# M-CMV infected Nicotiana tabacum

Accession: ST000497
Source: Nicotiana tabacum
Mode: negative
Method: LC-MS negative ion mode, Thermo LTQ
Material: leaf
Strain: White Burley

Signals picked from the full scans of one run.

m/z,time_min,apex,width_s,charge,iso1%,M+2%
339.1,3.30,6.2e2,7,-,-,-
425.2,3.31,1.3e3,2,-,-,-
475.4,3.31,1.0e3,3,-,-,-
520.2,3.31,9.3e2,4,-,-,-
291.3,3.31,9.0e2,1,-,-,-
652.3,3.31,6.4e2,5,-,-,-
518.5,3.31,6.1e2,5,-,-,-
352.3,3.31,5.8e2,8,-,-,-
508.2,3.31,5.6e2,5,-,-,-
472.5,3.31,5.4e2,8,-,-,-
415.2,3.32,2.7e3,5,1,28,-
429.1,3.32,2.6e3,2,1,30,-
457.4,3.32,8.6e2,3,-,-,-
479.3,3.32,7.1e2,6,-,-,-
501.2,3.32,6.6e2,4,-,-,-
691.5,3.32,6.0e2,7,-,-,-
681.1,3.32,8.2e2,2,1,63,-
703.0,3.32,6.3e2,2,-,-,-
647.2,3.32,6.1e2,5,-,-,-
379.1,3.32,6.0e2,6,-,-,-
356.8,3.32,5.8e2,6,-,-,-
470.3,3.32,5.1e2,6,-,-,-
837.4,3.33,1.8e3,2,1,56,-
96.1,3.34,9.7e2,8,-,-,-
356.4,3.34,6.6e2,8,-,-,-
422.3,3.34,6.4e2,11,-,-,-
421.1,3.34,5.1e2,9,-,-,-
111.1,3.35,1.8e3,8,-,-,-
206.3,3.35,9.3e2,4,-,-,-
717.4,3.35,8.6e2,4,1,63,-
477.3,3.35,6.3e2,11,-,-,-
604.7,3.35,5.6e2,5,-,-,-
580.3,3.35,5.0e2,3,-,-,-
215.1,3.36,1.2e3,4,-,-,-
273.1,3.36,9.0e2,9,-,-,-
461.3,3.36,5.9e2,8,-,-,-
208.1,3.37,4.1e3,2,-,-,-
441.4,3.37,1.2e3,3,-,-,-
752.1,3.37,9.4e2,4,-,-,-
465.0,3.37,8.3e2,5,-,-,-
439.3,3.37,7.5e2,7,-,-,-
480.3,3.37,7.4e2,4,-,-,-
687.4,3.37,5.4e2,13,-,-,-
197.0,3.37,3.5e3,3,-,-,-
520.8,3.37,2.2e3,2,1,41,-
132.1,3.37,1.7e3,44,-,-,-
265.2,3.37,1.3e3,3,-,-,-
258.9,3.37,7.3e2,14,-,-,-
507.4,3.37,6.6e2,4,-,-,-
322.3,3.37,6.5e2,3,-,-,-
569.1,3.37,6.0e2,3,-,-,-
559.4,3.37,5.9e2,10,-,-,-
309.2,3.37,5.4e2,10,-,-,-
266.3,3.37,5.3e2,2,-,-,-
90.2,3.38,3.0e3,78,-,-,-
447.3,3.38,1.2e3,3,-,-,-
561.2,3.38,1.2e3,4,1,35,-
385.1,3.38,8.4e2,4,-,-,-
398.5,3.38,5.3e2,7,-,-,-
500.4,3.38,5.2e2,7,-,-,-
431.0,3.39,4.1e3,2,1,27,12
206.9,3.39,2.2e3,9,-,-,-
686.4,3.39,6.5e2,5,-,-,-
372.8,3.39,5.9e2,5,-,-,-
240.1,3.40,2.4e3,3,-,-,-
223.0,3.40,1.6e3,6,-,-,-
272.3,3.40,5.7e2,7,-,-,-
335.2,3.40,5.5e2,7,-,-,-
583.1,3.40,5.2e2,5,-,-,-
368.3,3.41,6.9e2,3,-,-,-
378.8,3.41,5.6e2,5,-,-,-
300.2,3.42,3.2e3,3,-,-,-
282.3,3.42,1.0e3,4,-,-,-
267.1,3.42,8.9e2,34,-,-,-
819.2,3.42,6.3e2,4,1,79,-
578.4,3.42,6.0e2,7,-,-,-
202.1,3.42,5.4e2,19,-,-,-
319.9,3.42,5.1e2,3,-,-,-
531.2,3.43,9.4e2,3,-,-,-
517.2,3.43,9.2e2,4,-,-,-
344.4,3.43,8.2e2,8,-,-,-
518.2,3.43,7.5e2,3,-,-,-
342.3,3.43,7.2e2,4,-,-,-
243.0,3.44,4.0e3,3,-,-,-
245.0,3.44,3.0e3,2,-,-,-
251.0,3.44,1.4e3,14,-,-,-
922.1,3.44,7.8e2,2,-,-,-
532.3,3.44,5.9e2,6,-,-,-
569.3,3.45,1.0e3,3,-,-,-
257.2,3.45,1.0e3,5,-,-,-
263.1,3.45,7.8e2,3,-,-,-
479.2,3.45,7.3e2,4,-,-,-
388.5,3.45,7.1e2,6,-,-,-
534.1,3.45,6.7e2,6,-,-,-
920.8,3.45,6.3e2,3,-,-,-
395.2,3.45,5.8e2,5,-,-,-
440.4,3.45,5.1e2,22,-,-,-
372.4,3.45,5.1e2,13,-,-,-
411.2,3.46,4.8e3,3,1,28,-
343.3,3.46,3.9e3,4,-,-,-
455.1,3.46,2.6e3,3,-,-,-
221.0,3.46,1.9e3,2,-,-,-
410.5,3.46,9.2e2,3,-,-,-
291.2,3.46,8.6e2,3,-,-,-
709.2,3.46,7.0e2,2,1,55,-
478.4,3.46,6.0e2,13,-,-,-
459.3,3.46,5.8e2,27,-,-,-
493.1,3.46,5.3e2,4,-,-,-
490.7,3.46,5.1e2,5,-,-,-
317.3,3.47,1.4e3,3,-,-,-
402.2,3.47,1.2e3,3,-,-,-
404.2,3.47,9.4e2,3,-,-,-
539.1,3.47,8.6e2,3,-,-,-
457.2,3.47,7.6e2,9,-,-,-
258.4,3.47,6.8e2,8,-,-,-
108.1,3.47,6.4e2,21,-,-,-
292.2,3.47,5.5e2,4,-,-,-
436.3,3.47,5.5e2,8,-,-,-
645.0,3.47,5.5e2,7,-,-,-
494.1,3.47,5.3e2,6,-,-,-
513.2,3.47,1.2e3,3,-,-,-
403.3,3.47,8.0e2,7,-,-,-
508.1,3.47,6.9e2,4,-,-,-
142.2,3.48,4.0e3,3,-,-,-
252.1,3.48,2.1e3,3,-,-,-
514.4,3.48,2.1e3,3,-,-,-
141.1,3.48,1.6e3,55,-,-,-
389.1,3.48,8.4e2,8,-,-,-
336.2,3.48,5.7e2,13,-,-,-
96.1,3.49,1.0e3,8,-,-,-
468.3,3.49,6.5e2,6,-,-,-
710.6,3.49,6.3e2,6,-,-,-
355.0,3.50,3.7e3,3,1,31,-
444.3,3.50,1.5e3,3,1,32,-
520.2,3.50,1.4e3,3,1,53,-
337.2,3.50,1.2e3,3,-,-,-
516.5,3.50,1.0e3,3,-,-,-
560.8,3.50,8.9e2,4,-,-,-
425.0,3.50,8.4e2,8,-,-,-
287.0,3.50,7.8e2,3,-,-,-
354.2,3.50,7.3e2,3,-,-,-
657.2,3.50,6.9e2,4,-,-,-
578.3,3.50,6.8e2,5,-,-,-
525.2,3.50,5.8e2,4,-,-,-
561.8,3.50,5.8e2,2,-,-,-
338.3,3.50,5.6e2,6,-,-,-
174.1,3.50,5.3e2,11,-,-,-
564.8,3.50,5.2e2,5,-,-,-
519.3,3.51,2.4e3,4,-,-,-
601.1,3.51,1.4e3,3,-,-,-
311.2,3.51,1.2e3,3,-,-,-
365.2,3.52,2.4e3,2,1,39,-
506.2,3.52,1.1e3,2,-,-,-
666.4,3.52,5.9e2,6,-,-,-
624.5,3.52,5.2e2,5,-,-,-
517.3,3.52,3.2e3,2,1,55,-
625.3,3.52,3.1e3,2,1,33,13
549.3,3.52,1.4e3,4,1,43,-
86.3,3.52,1.4e3,2,-,-,-
646.6,3.52,1.0e3,4,-,-,-
505.3,3.52,9.1e2,4,-,-,-
456.2,3.52,8.9e2,6,-,-,-
376.2,3.52,6.6e2,2,-,-,-
154.2,3.53,1.6e3,3,-,-,-
647.1,3.53,1.4e3,3,1,48,-
442.4,3.53,1.3e3,3,-,-,-
405.2,3.53,5.7e2,20,-,-,-
578.8,3.53,5.7e2,4,-,-,-
144.1,3.54,4.8e3,3,-,-,-
343.3,3.54,2.1e3,3,-,-,-
383.1,3.54,2.0e3,3,1,27,-
328.3,3.54,1.2e3,3,-,-,-
321.1,3.54,8.7e2,4,-,-,-
397.1,3.54,7.9e2,16,-,-,-
473.3,3.54,6.7e2,18,-,-,-
645.5,3.54,5.5e2,5,-,-,-
429.3,3.55,9.3e2,4,-,-,-
314.3,3.56,1.3e3,3,-,-,-
239.0,3.56,1.1e3,10,-,-,-
278.7,3.56,1.0e3,2,-,-,-
561.3,3.56,5.8e2,3,-,-,-
534.4,3.56,5.2e2,4,-,-,-
686.5,3.56,5.2e2,4,-,-,-
483.2,3.57,1.4e3,3,-,-,-
258.9,3.57,8.6e2,17,-,-,-
243.0,3.57,2.3e3,3,-,-,-
241.0,3.57,2.2e3,4,-,-,-
573.4,3.57,1.8e3,3,1,39,-
435.3,3.57,1.6e3,3,-,-,-
286.2,3.57,1.2e3,3,-,-,-
509.4,3.57,8.2e2,7,-,-,-
370.2,3.57,6.1e2,6,-,-,-
603.3,3.57,5.1e2,3,-,-,-
404.7,3.57,5.0e2,3,-,-,-
189.1,3.58,2.4e3,2,-,-,-
169.1,3.58,2.1e3,3,-,-,-
190.2,3.58,9.2e2,6,-,-,-
111.3,3.59,3.9e3,4,-,-,-
490.4,3.59,1.7e3,4,-,-,-
507.4,3.59,1.5e3,2,1,41,-
